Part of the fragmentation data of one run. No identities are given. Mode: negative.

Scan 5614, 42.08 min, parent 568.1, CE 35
m/z=207.0, I=13
m/z=218.8, I=5
m/z=304.0, I=16
m/z=347.8, I=100
m/z=485.1, I=9
m/z=500.9, I=9
m/z=510.8, I=4
m/z=521.0, I=13
m/z=521.9, I=6
m/z=523.1, I=7

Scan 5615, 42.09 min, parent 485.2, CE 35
m/z=162.9, I=7
m/z=178.9, I=12
m/z=218.8, I=9
m/z=220.9, I=25
m/z=247.1, I=9
m/z=261.1, I=6
m/z=265.3, I=4
m/z=275.0, I=4
m/z=323.1, I=7
m/z=348.7, I=12
m/z=416.0, I=58
m/z=416.7, I=53
m/z=417.7, I=11
m/z=427.0, I=14
m/z=428.3, I=8
m/z=437.8, I=100
m/z=438.9, I=41
m/z=439.9, I=11

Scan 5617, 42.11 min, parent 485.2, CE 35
m/z=179.0, I=16
m/z=203.1, I=6
m/z=217.0, I=4
m/z=220.9, I=18
m/z=247.2, I=8
m/z=261.1, I=8
m/z=265.1, I=7
m/z=275.1, I=4
m/z=323.2, I=6
m/z=349.0, I=5
m/z=415.9, I=66
m/z=416.7, I=53
m/z=417.6, I=9
m/z=427.0, I=22
m/z=428.1, I=9
m/z=437.8, I=100
m/z=438.8, I=48
m/z=439.9, I=11

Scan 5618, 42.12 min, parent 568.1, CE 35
m/z=207.1, I=28
m/z=304.2, I=16
m/z=347.2, I=7
m/z=347.9, I=100
m/z=348.8, I=5
m/z=485.0, I=9
m/z=498.6, I=4
m/z=500.8, I=11
m/z=521.0, I=18
m/z=522.0, I=5
m/z=522.9, I=13

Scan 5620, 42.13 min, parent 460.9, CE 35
m/z=161.0, I=4
m/z=218.9, I=10
m/z=392.8, I=5
m/z=402.7, I=100
m/z=403.8, I=15
m/z=413.8, I=6
m/z=414.8, I=14

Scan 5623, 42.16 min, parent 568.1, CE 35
m/z=207.1, I=19
m/z=304.2, I=20
m/z=347.8, I=100
m/z=348.8, I=5
m/z=484.7, I=4
m/z=485.4, I=6
m/z=500.6, I=9
m/z=520.9, I=15
m/z=522.0, I=8
m/z=523.0, I=9

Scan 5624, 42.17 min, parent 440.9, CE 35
m/z=160.9, I=11
m/z=162.9, I=10
m/z=218.8, I=100
m/z=219.9, I=18
m/z=220.9, I=83
m/z=286.8, I=16
m/z=288.9, I=10
m/z=356.7, I=5
m/z=371.9, I=7
m/z=372.9, I=20
m/z=373.9, I=5
m/z=394.7, I=12
m/z=396.8, I=9

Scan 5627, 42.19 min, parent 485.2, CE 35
m/z=160.9, I=6
m/z=178.9, I=40
m/z=203.1, I=20
m/z=220.9, I=12
m/z=247.1, I=16
m/z=261.2, I=14
m/z=262.3, I=4
m/z=265.2, I=5
m/z=323.2, I=6
m/z=348.9, I=10
m/z=415.9, I=76
m/z=416.8, I=60
m/z=417.7, I=14
m/z=427.0, I=35
m/z=428.0, I=12
m/z=437.9, I=100
m/z=438.7, I=47
m/z=439.9, I=13
m/z=467.1, I=4

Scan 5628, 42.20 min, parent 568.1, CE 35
m/z=207.0, I=25
m/z=218.9, I=6
m/z=304.1, I=20
m/z=347.8, I=100
m/z=359.5, I=4
m/z=485.3, I=12
m/z=500.7, I=14
m/z=520.9, I=8
m/z=522.0, I=8
m/z=523.0, I=16

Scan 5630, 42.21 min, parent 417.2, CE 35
m/z=207.1, I=68
m/z=208.1, I=8
m/z=274.9, I=12
m/z=304.1, I=63
m/z=305.1, I=11
m/z=306.1, I=4
m/z=347.8, I=50
m/z=348.8, I=69
m/z=349.9, I=12
m/z=370.0, I=50
m/z=371.0, I=14
m/z=380.1, I=5
m/z=385.0, I=100
m/z=386.1, I=28

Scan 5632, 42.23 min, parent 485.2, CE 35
m/z=143.1, I=4
m/z=179.0, I=21
m/z=203.1, I=20
m/z=204.1, I=5
m/z=221.0, I=6
m/z=247.2, I=9
m/z=261.0, I=16
m/z=294.2, I=4
m/z=323.1, I=4
m/z=348.9, I=9
m/z=416.0, I=62
m/z=416.8, I=66
m/z=417.6, I=5
m/z=427.1, I=20
m/z=428.1, I=4
m/z=437.9, I=100
m/z=438.9, I=42
m/z=440.0, I=10
m/z=441.2, I=4

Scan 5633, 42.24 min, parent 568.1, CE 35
m/z=206.9, I=22
m/z=304.0, I=15
m/z=324.8, I=4
m/z=347.8, I=100
m/z=485.3, I=6
m/z=498.5, I=6
m/z=500.5, I=10
m/z=510.8, I=4
m/z=521.7, I=6
m/z=523.1, I=8

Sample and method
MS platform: Thermo Scientific LTQ FT
Accession: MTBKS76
